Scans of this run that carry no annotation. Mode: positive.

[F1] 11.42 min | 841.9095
<peaks>
  <p mz="326.2166" intensity="0.21"/>
  <p mz="394.9301" intensity="0.25"/>
  <p mz="715.0272" intensity="0.23"/>
  <p mz="717.8084" intensity="0.23"/>
  <p mz="732.4680" intensity="0.32"/>
  <p mz="758.2595" intensity="0.25"/>
  <p mz="764.1689" intensity="0.23"/>
  <p mz="821.6770" intensity="0.32"/>
  <p mz="822.0015" intensity="0.22"/>
  <p mz="831.0549" intensity="0.21"/>
  <p mz="836.8169" intensity="0.25"/>
  <p mz="838.3851" intensity="0.26"/>
  <p mz="838.5610" intensity="0.21"/>
  <p mz="838.7665" intensity="0.23"/>
  <p mz="839.5294" intensity="0.20"/>
  <p mz="839.7098" intensity="0.39"/>
  <p mz="840.1287" intensity="0.21"/>
  <p mz="841.9163" intensity="1.00"/>
</peaks>

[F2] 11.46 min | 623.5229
<peaks>
  <p mz="311.3001" intensity="0.25"/>
  <p mz="312.1296" intensity="0.14"/>
  <p mz="353.9908" intensity="0.14"/>
  <p mz="355.1311" intensity="0.21"/>
  <p mz="388.2067" intensity="0.14"/>
  <p mz="409.8782" intensity="0.18"/>
  <p mz="445.1419" intensity="0.16"/>
  <p mz="475.2366" intensity="0.22"/>
  <p mz="477.9782" intensity="0.14"/>
  <p mz="540.0072" intensity="0.15"/>
  <p mz="557.9900" intensity="0.14"/>
  <p mz="605.0507" intensity="0.14"/>
  <p mz="618.4048" intensity="0.22"/>
  <p mz="619.3405" intensity="0.14"/>
  <p mz="620.4108" intensity="0.26"/>
  <p mz="620.5955" intensity="0.20"/>
  <p mz="621.4668" intensity="0.14"/>
  <p mz="623.5165" intensity="1.00"/>
</peaks>

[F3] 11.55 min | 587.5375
<peaks>
  <p mz="148.1133" intensity="0.16"/>
  <p mz="305.1791" intensity="0.17"/>
  <p mz="310.9144" intensity="0.11"/>
  <p mz="310.9931" intensity="0.11"/>
  <p mz="339.1338" intensity="0.17"/>
  <p mz="344.0023" intensity="0.10"/>
  <p mz="370.2695" intensity="0.10"/>
  <p mz="413.2665" intensity="0.12"/>
  <p mz="450.2674" intensity="0.11"/>
  <p mz="474.2921" intensity="0.15"/>
  <p mz="480.8116" intensity="0.17"/>
  <p mz="520.2958" intensity="0.15"/>
  <p mz="541.2078" intensity="0.10"/>
  <p mz="545.1002" intensity="0.11"/>
  <p mz="576.4662" intensity="0.16"/>
  <p mz="584.6071" intensity="0.15"/>
  <p mz="585.5945" intensity="0.41"/>
  <p mz="587.5388" intensity="1.00"/>
</peaks>

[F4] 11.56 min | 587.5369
<peaks>
  <p mz="236.9834" intensity="0.50"/>
  <p mz="293.1679" intensity="0.27"/>
  <p mz="297.0775" intensity="0.20"/>
  <p mz="301.1236" intensity="0.32"/>
  <p mz="303.9844" intensity="0.28"/>
  <p mz="305.1680" intensity="0.29"/>
  <p mz="325.1927" intensity="0.21"/>
  <p mz="331.1515" intensity="0.38"/>
  <p mz="333.3243" intensity="0.30"/>
  <p mz="337.1293" intensity="0.20"/>
  <p mz="343.9758" intensity="0.21"/>
  <p mz="344.9933" intensity="0.21"/>
  <p mz="396.1345" intensity="0.22"/>
  <p mz="450.9846" intensity="0.27"/>
  <p mz="531.3466" intensity="0.20"/>
  <p mz="584.5993" intensity="1.00"/>
  <p mz="585.3942" intensity="0.26"/>
  <p mz="585.5964" intensity="0.74"/>
</peaks>

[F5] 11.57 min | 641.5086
<peaks>
  <p mz="191.9451" intensity="0.26"/>
  <p mz="245.0489" intensity="0.32"/>
  <p mz="312.2986" intensity="0.75"/>
  <p mz="321.1588" intensity="0.42"/>
  <p mz="323.2184" intensity="0.30"/>
  <p mz="344.9933" intensity="0.48"/>
  <p mz="358.3579" intensity="0.44"/>
  <p mz="395.2595" intensity="0.44"/>
  <p mz="516.4496" intensity="0.40"/>
  <p mz="553.3917" intensity="0.37"/>
  <p mz="625.6171" intensity="0.42"/>
  <p mz="637.5257" intensity="0.27"/>
  <p mz="637.7028" intensity="0.63"/>
  <p mz="638.4113" intensity="0.30"/>
  <p mz="638.6313" intensity="0.81"/>
  <p mz="639.3955" intensity="1.00"/>
  <p mz="639.5542" intensity="0.38"/>
  <p mz="639.9262" intensity="0.27"/>
</peaks>

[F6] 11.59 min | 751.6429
<peaks>
  <p mz="273.1754" intensity="0.14"/>
  <p mz="295.1907" intensity="0.15"/>
  <p mz="304.9744" intensity="0.13"/>
  <p mz="377.1458" intensity="0.12"/>
  <p mz="442.2683" intensity="0.12"/>
  <p mz="459.8269" intensity="0.21"/>
  <p mz="693.3413" intensity="0.13"/>
  <p mz="694.3320" intensity="0.19"/>
  <p mz="709.3771" intensity="0.55"/>
  <p mz="710.3710" intensity="0.35"/>
  <p mz="711.3773" intensity="0.47"/>
  <p mz="734.4706" intensity="0.15"/>
  <p mz="748.4993" intensity="0.14"/>
  <p mz="748.6992" intensity="0.13"/>
  <p mz="749.6230" intensity="0.27"/>
  <p mz="750.0109" intensity="0.19"/>
  <p mz="750.1175" intensity="0.19"/>
  <p mz="751.6408" intensity="1.00"/>
</peaks>

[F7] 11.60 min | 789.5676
<peaks>
  <p mz="343.2432" intensity="0.63"/>
  <p mz="444.1472" intensity="0.78"/>
  <p mz="469.3074" intensity="0.80"/>
  <p mz="474.3060" intensity="0.60"/>
  <p mz="487.4600" intensity="0.60"/>
  <p mz="585.3622" intensity="0.93"/>
  <p mz="662.4554" intensity="0.97"/>
  <p mz="681.1754" intensity="0.70"/>
  <p mz="694.4496" intensity="0.90"/>
  <p mz="698.8915" intensity="0.78"/>
  <p mz="742.5434" intensity="0.75"/>
  <p mz="769.0226" intensity="1.00"/>
  <p mz="779.9151" intensity="0.75"/>
  <p mz="785.9976" intensity="0.78"/>
  <p mz="786.6625" intensity="0.78"/>
  <p mz="787.4839" intensity="0.90"/>
  <p mz="787.8171" intensity="0.60"/>
  <p mz="787.8463" intensity="0.97"/>
</peaks>

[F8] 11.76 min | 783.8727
<peaks>
  <p mz="304.9632" intensity="0.41"/>
  <p mz="409.2589" intensity="0.31"/>
  <p mz="438.2556" intensity="0.38"/>
  <p mz="580.9748" intensity="0.44"/>
  <p mz="617.7391" intensity="0.62"/>
  <p mz="618.4047" intensity="0.33"/>
  <p mz="648.5663" intensity="0.33"/>
  <p mz="678.7650" intensity="0.41"/>
  <p mz="742.6475" intensity="0.32"/>
  <p mz="762.8126" intensity="0.32"/>
  <p mz="767.6620" intensity="0.33"/>
  <p mz="770.5436" intensity="0.48"/>
  <p mz="778.5093" intensity="0.35"/>
  <p mz="779.7904" intensity="0.38"/>
  <p mz="780.1881" intensity="0.33"/>
  <p mz="781.6785" intensity="0.90"/>
  <p mz="781.9280" intensity="0.40"/>
  <p mz="783.8755" intensity="1.00"/>
</peaks>

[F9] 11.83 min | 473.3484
<peaks>
  <p mz="243.0670" intensity="0.51"/>
  <p mz="283.1156" intensity="0.49"/>
  <p mz="299.1137" intensity="0.64"/>
  <p mz="321.1816" intensity="0.49"/>
  <p mz="337.1526" intensity="0.28"/>
  <p mz="338.1249" intensity="0.32"/>
  <p mz="347.2466" intensity="0.23"/>
  <p mz="370.7848" intensity="0.23"/>
  <p mz="387.2903" intensity="0.51"/>
  <p mz="415.3296" intensity="0.66"/>
  <p mz="430.1793" intensity="0.38"/>
  <p mz="441.2366" intensity="0.30"/>
  <p mz="456.4567" intensity="0.34"/>
  <p mz="464.3902" intensity="0.57"/>
  <p mz="469.3626" intensity="0.28"/>
  <p mz="470.2598" intensity="0.43"/>
  <p mz="470.4493" intensity="0.28"/>
  <p mz="471.2792" intensity="1.00"/>
</peaks>

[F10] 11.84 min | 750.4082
<peaks>
  <p mz="218.1485" intensity="0.11"/>
  <p mz="363.2862" intensity="0.08"/>
  <p mz="395.2975" intensity="0.09"/>
  <p mz="458.2562" intensity="0.08"/>
  <p mz="459.2666" intensity="0.09"/>
  <p mz="533.2438" intensity="0.08"/>
  <p mz="651.9149" intensity="0.09"/>
  <p mz="694.3370" intensity="0.12"/>
  <p mz="695.3550" intensity="0.23"/>
  <p mz="709.3781" intensity="1.00"/>
  <p mz="710.3814" intensity="0.39"/>
  <p mz="711.0439" intensity="0.09"/>
  <p mz="711.3783" intensity="0.49"/>
  <p mz="712.3739" intensity="0.25"/>
  <p mz="726.3217" intensity="0.08"/>
  <p mz="736.4933" intensity="0.09"/>
  <p mz="747.4885" intensity="0.24"/>
  <p mz="748.6988" intensity="0.10"/>
</peaks>

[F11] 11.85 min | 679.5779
<peaks>
  <p mz="278.9798" intensity="0.14"/>
  <p mz="293.1679" intensity="0.14"/>
  <p mz="301.0130" intensity="0.14"/>
  <p mz="555.8838" intensity="0.14"/>
  <p mz="563.2274" intensity="0.16"/>
  <p mz="569.3711" intensity="0.15"/>
  <p mz="597.2358" intensity="0.17"/>
  <p mz="597.4851" intensity="0.27"/>
  <p mz="635.2903" intensity="0.16"/>
  <p mz="662.6630" intensity="0.21"/>
  <p mz="676.4200" intensity="0.23"/>
  <p mz="676.4508" intensity="0.16"/>
  <p mz="676.5247" intensity="0.16"/>
  <p mz="676.7173" intensity="0.22"/>
  <p mz="677.2194" intensity="0.22"/>
  <p mz="677.4180" intensity="0.63"/>
  <p mz="677.6904" intensity="0.34"/>
  <p mz="679.5843" intensity="1.00"/>
</peaks>

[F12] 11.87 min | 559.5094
<peaks>
  <p mz="150.1217" intensity="0.18"/>
  <p mz="191.0541" intensity="0.18"/>
  <p mz="257.2212" intensity="0.16"/>
  <p mz="263.1439" intensity="0.21"/>
  <p mz="305.1748" intensity="0.18"/>
  <p mz="316.1292" intensity="0.22"/>
  <p mz="337.1409" intensity="0.16"/>
  <p mz="343.2313" intensity="0.14"/>
  <p mz="351.1539" intensity="0.17"/>
  <p mz="425.0120" intensity="0.17"/>
  <p mz="469.3073" intensity="0.19"/>
  <p mz="473.2791" intensity="0.16"/>
  <p mz="525.4266" intensity="0.16"/>
  <p mz="548.3495" intensity="0.18"/>
  <p mz="556.5797" intensity="0.61"/>
  <p mz="557.3094" intensity="0.30"/>
  <p mz="557.4390" intensity="0.19"/>
  <p mz="559.5103" intensity="1.00"/>
</peaks>

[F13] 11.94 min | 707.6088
<peaks>
  <p mz="217.1046" intensity="0.16"/>
  <p mz="304.9744" intensity="0.19"/>
  <p mz="324.3655" intensity="0.12"/>
  <p mz="343.9758" intensity="0.15"/>
  <p mz="354.0027" intensity="0.12"/>
  <p mz="391.1844" intensity="0.16"/>
  <p mz="449.1183" intensity="0.15"/>
  <p mz="458.3245" intensity="0.23"/>
  <p mz="491.8186" intensity="0.14"/>
  <p mz="536.7826" intensity="0.12"/>
  <p mz="550.5161" intensity="0.12"/>
  <p mz="610.9765" intensity="0.24"/>
  <p mz="633.4438" intensity="0.18"/>
  <p mz="643.3979" intensity="0.14"/>
  <p mz="703.9902" intensity="0.12"/>
  <p mz="704.5731" intensity="0.15"/>
  <p mz="705.6007" intensity="0.27"/>
  <p mz="707.6132" intensity="1.00"/>
</peaks>

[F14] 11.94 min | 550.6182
<peaks>
  <p mz="189.1205" intensity="0.13"/>
  <p mz="196.1096" intensity="0.11"/>
  <p mz="294.0090" intensity="0.11"/>
  <p mz="297.3193" intensity="0.10"/>
  <p mz="298.3534" intensity="0.13"/>
  <p mz="305.1793" intensity="0.11"/>
  <p mz="337.1404" intensity="0.10"/>
  <p mz="338.1366" intensity="0.18"/>
  <p mz="360.2066" intensity="0.16"/>
  <p mz="417.1373" intensity="0.12"/>
  <p mz="441.3039" intensity="0.48"/>
  <p mz="480.0430" intensity="0.11"/>
  <p mz="531.5319" intensity="0.11"/>
  <p mz="547.3088" intensity="0.18"/>
  <p mz="547.3588" intensity="0.22"/>
  <p mz="547.5039" intensity="0.12"/>
  <p mz="548.5261" intensity="0.15"/>
  <p mz="550.6239" intensity="1.00"/>
</peaks>

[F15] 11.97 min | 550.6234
<peaks>
  <p mz="209.1295" intensity="0.06"/>
  <p mz="298.3387" intensity="0.07"/>
  <p mz="299.3563" intensity="0.16"/>
  <p mz="305.1748" intensity="0.07"/>
  <p mz="332.2311" intensity="0.07"/>
  <p mz="338.9576" intensity="0.08"/>
  <p mz="376.1931" intensity="0.06"/>
  <p mz="441.3071" intensity="0.15"/>
  <p mz="442.3131" intensity="0.08"/>
  <p mz="446.2184" intensity="0.06"/>
  <p mz="469.3487" intensity="0.07"/>
  <p mz="491.2674" intensity="0.08"/>
  <p mz="501.2220" intensity="0.09"/>
  <p mz="524.3459" intensity="0.07"/>
  <p mz="530.4066" intensity="0.06"/>
  <p mz="547.4664" intensity="0.08"/>
  <p mz="548.5119" intensity="0.14"/>
  <p mz="550.6301" intensity="1.00"/>
</peaks>

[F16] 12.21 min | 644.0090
<peaks>
  <p mz="285.9544" intensity="0.27"/>
  <p mz="416.7598" intensity="0.28"/>
  <p mz="481.7345" intensity="0.30"/>
  <p mz="523.0184" intensity="0.29"/>
  <p mz="527.2840" intensity="0.27"/>
  <p mz="528.1041" intensity="0.29"/>
  <p mz="534.8790" intensity="0.31"/>
  <p mz="539.9922" intensity="0.36"/>
  <p mz="543.9993" intensity="0.46"/>
  <p mz="548.1107" intensity="0.28"/>
  <p mz="548.7376" intensity="0.43"/>
  <p mz="553.7386" intensity="0.38"/>
  <p mz="557.4329" intensity="0.27"/>
  <p mz="558.2760" intensity="0.34"/>
  <p mz="581.1130" intensity="0.30"/>
  <p mz="587.3070" intensity="0.27"/>
  <p mz="600.3556" intensity="0.30"/>
  <p mz="644.0093" intensity="1.00"/>
</peaks>

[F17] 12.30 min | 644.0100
<peaks>
  <p mz="372.1239" intensity="0.29"/>
  <p mz="451.3501" intensity="0.29"/>
  <p mz="453.5060" intensity="0.28"/>
  <p mz="476.1959" intensity="0.34"/>
  <p mz="484.7333" intensity="0.39"/>
  <p mz="493.0352" intensity="0.32"/>
  <p mz="505.7563" intensity="0.27"/>
  <p mz="506.7603" intensity="0.30"/>
  <p mz="510.7317" intensity="0.27"/>
  <p mz="512.3723" intensity="0.28"/>
  <p mz="513.4840" intensity="0.30"/>
  <p mz="517.7107" intensity="0.32"/>
  <p mz="518.0443" intensity="0.31"/>
  <p mz="527.2108" intensity="0.28"/>
  <p mz="542.7362" intensity="0.31"/>
  <p mz="544.7429" intensity="0.44"/>
  <p mz="588.4507" intensity="0.35"/>
  <p mz="644.0073" intensity="1.00"/>
</peaks>

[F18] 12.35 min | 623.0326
<peaks>
  <p mz="191.9539" intensity="0.10"/>
  <p mz="269.9463" intensity="0.11"/>
  <p mz="309.9523" intensity="0.10"/>
  <p mz="311.9407" intensity="0.11"/>
  <p mz="331.9530" intensity="0.15"/>
  <p mz="351.9622" intensity="0.12"/>
  <p mz="393.9669" intensity="0.27"/>
  <p mz="395.9641" intensity="0.14"/>
  <p mz="413.9732" intensity="0.17"/>
  <p mz="415.9657" intensity="0.11"/>
  <p mz="455.9809" intensity="0.17"/>
  <p mz="475.9866" intensity="0.13"/>
  <p mz="476.7345" intensity="0.13"/>
  <p mz="477.9908" intensity="0.23"/>
  <p mz="540.0035" intensity="0.90"/>
  <p mz="541.0091" intensity="0.12"/>
  <p mz="558.0172" intensity="0.37"/>
  <p mz="623.0327" intensity="1.00"/>
</peaks>

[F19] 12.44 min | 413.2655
<peaks>
  <p mz="281.8299" intensity="0.25"/>
  <p mz="296.3418" intensity="0.25"/>
  <p mz="296.8914" intensity="0.36"/>
  <p mz="310.9302" intensity="0.28"/>
  <p mz="311.3687" intensity="0.25"/>
  <p mz="312.8715" intensity="0.52"/>
  <p mz="314.8952" intensity="0.30"/>
  <p mz="317.3431" intensity="0.27"/>
  <p mz="325.9242" intensity="0.25"/>
  <p mz="330.8689" intensity="0.28"/>
  <p mz="332.8616" intensity="0.26"/>
  <p mz="336.8750" intensity="0.51"/>
  <p mz="350.8739" intensity="0.30"/>
  <p mz="354.8854" intensity="1.00"/>
  <p mz="368.8826" intensity="0.77"/>
  <p mz="370.8806" intensity="0.41"/>
  <p mz="372.8941" intensity="0.29"/>
  <p mz="375.9705" intensity="0.33"/>
</peaks>

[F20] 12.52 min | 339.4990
<peaks>
  <p mz="198.9297" intensity="0.33"/>
  <p mz="228.8695" intensity="0.45"/>
  <p mz="236.8786" intensity="0.31"/>
  <p mz="242.8683" intensity="0.27"/>
  <p mz="258.8976" intensity="0.68"/>
  <p mz="260.9020" intensity="0.33"/>
  <p mz="276.9150" intensity="0.69"/>
  <p mz="277.9087" intensity="0.37"/>
  <p mz="278.9051" intensity="0.26"/>
  <p mz="280.8971" intensity="0.26"/>
  <p mz="294.9198" intensity="1.00"/>
  <p mz="295.9255" intensity="0.45"/>
  <p mz="296.9220" intensity="0.50"/>
  <p mz="297.9079" intensity="0.33"/>
  <p mz="298.9092" intensity="0.30"/>
  <p mz="299.2239" intensity="0.23"/>
  <p mz="299.9148" intensity="0.26"/>
  <p mz="313.9256" intensity="0.27"/>
</peaks>

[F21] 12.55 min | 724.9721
<peaks>
  <p mz="529.3793" intensity="0.18"/>
  <p mz="548.7227" intensity="0.28"/>
  <p mz="567.7386" intensity="0.25"/>
  <p mz="579.7462" intensity="0.19"/>
  <p mz="582.0186" intensity="0.80"/>
  <p mz="583.0047" intensity="0.18"/>
  <p mz="599.2003" intensity="0.19"/>
  <p mz="648.7286" intensity="0.30"/>
  <p mz="663.9492" intensity="0.40"/>
  <p mz="681.9534" intensity="0.25"/>
  <p mz="683.9604" intensity="0.56"/>
  <p mz="684.9572" intensity="0.30"/>
  <p mz="701.9620" intensity="1.00"/>
  <p mz="702.9617" intensity="0.38"/>
  <p mz="703.9511" intensity="0.75"/>
  <p mz="711.9498" intensity="0.42"/>
  <p mz="713.9473" intensity="0.49"/>
  <p mz="724.9780" intensity="0.23"/>
</peaks>

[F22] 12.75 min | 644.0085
<peaks>
  <p mz="375.4392" intensity="0.19"/>
  <p mz="411.8421" intensity="0.28"/>
  <p mz="412.8306" intensity="0.30"/>
  <p mz="448.8481" intensity="0.21"/>
  <p mz="462.4140" intensity="0.19"/>
  <p mz="467.7618" intensity="0.26"/>
  <p mz="504.3093" intensity="0.19"/>
  <p mz="527.0644" intensity="0.23"/>
  <p mz="531.9344" intensity="0.19"/>
  <p mz="533.7487" intensity="0.19"/>
  <p mz="563.0759" intensity="0.19"/>
  <p mz="568.4587" intensity="0.21"/>
  <p mz="572.0361" intensity="0.20"/>
  <p mz="579.3931" intensity="0.20"/>
  <p mz="586.1334" intensity="0.26"/>
  <p mz="595.9122" intensity="0.19"/>
  <p mz="622.0242" intensity="0.19"/>
  <p mz="644.0060" intensity="1.00"/>
</peaks>

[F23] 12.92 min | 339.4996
<peaks>
  <p mz="174.9909" intensity="0.27"/>
  <p mz="206.8769" intensity="0.30"/>
  <p mz="236.8656" intensity="0.26"/>
  <p mz="240.9422" intensity="0.56"/>
  <p mz="249.9025" intensity="0.28"/>
  <p mz="254.8785" intensity="0.26"/>
  <p mz="258.9000" intensity="0.78"/>
  <p mz="259.8900" intensity="0.37"/>
  <p mz="260.8989" intensity="0.94"/>
  <p mz="274.9695" intensity="0.37"/>
  <p mz="276.9094" intensity="1.00"/>
  <p mz="277.9102" intensity="0.38"/>
  <p mz="278.9082" intensity="0.61"/>
  <p mz="294.9171" intensity="0.84"/>
  <p mz="296.9057" intensity="0.46"/>
  <p mz="302.9020" intensity="0.28"/>
  <p mz="312.9296" intensity="0.71"/>
  <p mz="313.9381" intensity="0.33"/>
</peaks>

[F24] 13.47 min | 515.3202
<peaks>
  <p mz="200.0212" intensity="0.08"/>
  <p mz="246.0777" intensity="0.07"/>
  <p mz="281.1453" intensity="0.06"/>
  <p mz="305.1805" intensity="0.05"/>
  <p mz="319.1853" intensity="0.08"/>
  <p mz="329.2400" intensity="0.07"/>
  <p mz="382.8244" intensity="0.05"/>
  <p mz="383.2361" intensity="0.08"/>
  <p mz="397.3659" intensity="0.05"/>
  <p mz="400.8088" intensity="0.07"/>
  <p mz="457.3422" intensity="0.07"/>
  <p mz="473.2650" intensity="0.07"/>
  <p mz="507.3630" intensity="0.08"/>
  <p mz="512.2856" intensity="0.11"/>
  <p mz="512.5076" intensity="0.07"/>
  <p mz="513.2698" intensity="0.15"/>
  <p mz="513.4925" intensity="0.06"/>
  <p mz="515.3202" intensity="1.00"/>
</peaks>

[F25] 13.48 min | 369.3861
<peaks>
  <p mz="205.0380" intensity="0.11"/>
  <p mz="256.8123" intensity="0.06"/>
  <p mz="268.2770" intensity="0.07"/>
  <p mz="320.1883" intensity="0.05"/>
  <p mz="320.7932" intensity="0.05"/>
  <p mz="322.3021" intensity="0.07"/>
  <p mz="324.3255" intensity="1.00"/>
  <p mz="324.6754" intensity="0.05"/>
  <p mz="325.3280" intensity="0.39"/>
  <p mz="327.3227" intensity="0.07"/>
  <p mz="329.1590" intensity="0.07"/>
  <p mz="334.3607" intensity="0.05"/>
  <p mz="352.9598" intensity="0.11"/>
  <p mz="366.2324" intensity="0.10"/>
  <p mz="367.1723" intensity="0.10"/>
  <p mz="367.2578" intensity="0.11"/>
  <p mz="367.8322" intensity="0.16"/>
  <p mz="369.3871" intensity="0.23"/>
</peaks>

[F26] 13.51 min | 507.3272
<peaks>
  <p mz="151.1152" intensity="0.12"/>
  <p mz="250.1645" intensity="0.15"/>
  <p mz="278.1710" intensity="0.11"/>
  <p mz="337.8200" intensity="0.13"/>
  <p mz="360.8479" intensity="0.16"/>
  <p mz="382.0888" intensity="0.19"/>
  <p mz="382.1761" intensity="0.14"/>
  <p mz="400.2302" intensity="0.11"/>
  <p mz="404.2831" intensity="0.13"/>
  <p mz="423.2415" intensity="0.14"/>
  <p mz="441.3167" intensity="0.13"/>
  <p mz="444.2812" intensity="0.13"/>
  <p mz="446.3529" intensity="0.12"/>
  <p mz="503.3355" intensity="0.13"/>
  <p mz="504.3359" intensity="0.31"/>
  <p mz="504.6671" intensity="0.15"/>
  <p mz="505.3668" intensity="0.29"/>
  <p mz="507.3201" intensity="1.00"/>
</peaks>

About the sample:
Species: Cyanobacteria
MS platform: microTOF LC
Preparation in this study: Crude extracts and 75% and 100% MeOH fractions after C8 chromatography; analysed by LC-MS on a microTOF LC instrument.
Method: microTOF LC
Material: culture extract
Setting: freshwater
Dataset: Freshwater Cyanobacteria Crudes and Fractions University of Hawaii at Manoa
Keywords: Freshwater Cyanobacteria
